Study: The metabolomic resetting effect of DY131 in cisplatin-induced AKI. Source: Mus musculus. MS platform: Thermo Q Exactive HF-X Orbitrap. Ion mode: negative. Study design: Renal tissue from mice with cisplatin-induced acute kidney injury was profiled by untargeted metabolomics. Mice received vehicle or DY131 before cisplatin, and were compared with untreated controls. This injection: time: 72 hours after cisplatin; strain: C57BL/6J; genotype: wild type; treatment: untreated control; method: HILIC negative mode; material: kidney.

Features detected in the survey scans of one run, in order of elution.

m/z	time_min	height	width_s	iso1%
310.174	2.16	3.3e4	6	-
174.011	2.16	2.5e4	6	-
93.972	2.18	2.2e5	15	-
199.169	2.18	3.6e4	18	-
228.008	2.18	2.8e4	6	-
208.027	2.19	1.6e5	11	-
215.041	2.19	8.0e4	6	-
160.039	2.19	3.4e4	14	-
124.006	2.21	7.9e4	14	-
185.081	2.21	4.7e4	18	-
92.024	2.21	4.6e4	5	-
252.087	2.21	4.5e4	22	-
270.207	2.21	3.8e4	12	-
91.029	2.22	3.2e4	35	-
768.544	2.24	1.8e5	14	-
172.035	2.24	1.1e5	11	-
157.959	2.24	4.5e4	11	-
299.070	2.24	3.8e4	10	-
208.984	2.24	2.5e4	10	-
183.015	2.25	2.2e5	14	-
294.207	2.25	2.0e5	15	-
97.003	2.25	1.8e5	14	-
204.069	2.25	1.8e5	18	-
130.013	2.25	9.3e4	57	-
227.201	2.25	3.7e4	5	-
254.176	2.25	3.2e4	7	-
169.086	2.25	3.1e4	12	-
80.964	2.27	1.5e5	20	-
249.062	2.27	6.1e4	10	-
78.918	2.27	3.0e4	26	-
278.052	2.28	1.3e5	15	-
405.264	2.28	3.4e4	5	-
86.784	2.30	7.1e4	7	-
169.011	2.30	5.1e4	7	-
156.004	2.30	4.8e4	12	-
736.492	2.31	1.3e5	36	50
178.123	2.31	7.1e4	13	-
261.025	2.31	4.6e4	10	-
179.996	2.31	3.7e4	15	-
170.081	2.31	3.7e4	22	-
239.077	2.31	3.0e4	6	-
265.056	2.33	9.3e4	14	-
279.035	2.33	7.2e4	15	-
326.187	2.36	4.7e4	46	-
106.040	2.37	1.8e5	39	-
191.978	2.37	1.0e5	15	-
275.960	2.37	7.3e4	15	-
339.199	2.37	5.7e4	44	-
284.267	2.37	2.7e4	9	-
742.538	2.39	2.2e5	21	-
845.610	2.39	2.0e5	35	47
125.034	2.39	8.1e4	10	-
248.948	2.39	3.8e4	10	-
233.154	2.39	3.2e4	15	-
160.910	2.39	3.0e4	4	-
215.001	2.40	4.4e4	9	-
281.139	2.40	3.6e4	11	-
168.029	2.40	2.2e4	9	-
218.067	2.42	3.7e4	17	-
197.092	2.43	2.7e4	5	-
794.582	2.45	1.6e5	18	-
741.524	2.45	1.0e5	22	-
180.999	2.46	2.6e5	40	-
714.506	2.46	1.8e5	16	52
210.043	2.46	8.2e4	6	-
474.850	2.46	5.7e4	14	-
110.035	2.46	5.4e4	10	-
470.854	2.48	1.8e5	14	-
605.405	2.48	1.3e5	10	43
161.045	2.48	9.9e4	97	-
182.012	2.48	9.1e4	7	-
118.040	2.48	8.3e4	16	-
139.937	2.48	7.6e4	14	-
100.003	2.48	5.6e4	11	-
712.492	2.48	3.7e4	16	-
778.596	2.48	3.5e4	5	-
88.003	2.49	2.1e5	19	-
147.029	2.49	1.9e5	44	-
472.851	2.49	1.5e5	12	-
820.602	2.49	1.3e5	11	-
790.560	2.49	1.1e5	8	-
187.097	2.49	9.9e4	19	-
743.543	2.49	9.7e4	15	57
103.980	2.49	5.6e4	46	-
324.077	2.49	5.5e4	22	-
718.538	2.49	5.4e4	17	-
469.100	2.49	4.7e4	14	-
323.022	2.49	3.4e4	6	-
330.047	2.49	3.4e4	8	-
468.859	2.51	9.6e4	11	-
156.000	2.51	6.8e4	23	-
162.040	2.51	5.5e4	29	-
228.009	2.51	3.7e4	20	-
283.083	2.52	8.9e4	25	-
275.052	2.52	5.3e4	27	-
72.008	2.52	4.4e4	47	-
748.988	2.52	3.2e4	6	-
227.201	2.52	2.5e4	8	-
202.071	2.54	1.6e5	6	-
258.044	2.54	4.3e4	8	-
